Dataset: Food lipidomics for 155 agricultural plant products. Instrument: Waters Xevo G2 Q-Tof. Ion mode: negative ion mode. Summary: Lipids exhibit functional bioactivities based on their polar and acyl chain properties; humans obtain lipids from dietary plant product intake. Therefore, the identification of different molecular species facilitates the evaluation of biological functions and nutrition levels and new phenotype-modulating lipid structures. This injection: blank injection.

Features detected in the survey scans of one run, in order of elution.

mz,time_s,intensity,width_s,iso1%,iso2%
122.041,3,9.7e1,2,-,-
146.880,3,6.6e1,2,-,-
195.807,3,1.0e2,1,-,-
184.953,4,2.6e2,1,-,-
178.981,4,4.0e2,3,-,-
295.047,4,2.3e2,3,-,-
123.053,4,1.3e2,5,-,-
182.837,4,1.7e2,2,-,-
184.948,5,1.7e2,1,-,-
206.974,5,2.3e2,1,-,-
162.987,5,8.2e1,2,-,-
134.035,5,1.3e2,2,-,-
144.881,6,3.0e2,2,-,-
146.938,6,3.0e2,3,-,-
205.922,6,8.3e1,2,-,-
180.924,6,4.0e2,3,-,-
142.882,6,1.5e2,3,-,-
149.914,6,3.3e2,2,-,-
132.872,7,2.7e2,2,-,-
232.762,7,1.8e2,2,-,-
121.034,7,1.2e2,2,-,-
189.856,7,3.9e2,2,-,-
107.025,7,1.7e2,2,-,-
170.886,8,3.1e2,2,-,-
243.900,8,1.1e2,2,-,-
341.048,8,2.8e2,1,-,-
180.917,8,2.1e2,1,-,-
146.936,8,1.3e2,2,-,-
299.017,8,8.2e1,2,-,-
216.876,8,2.2e2,2,-,-
142.886,8,2.0e2,1,-,-
191.023,9,1.5e2,2,-,-
164.838,9,1.3e2,5,-,-
322.715,9,3.4e2,3,-,-
102.948,9,2.4e2,2,-,-
132.864,9,2.0e2,2,-,-
256.961,9,1.6e2,2,-,-
119.025,9,9.6e1,3,-,-
170.888,10,2.2e2,2,-,-
299.001,10,2.6e2,2,-,-
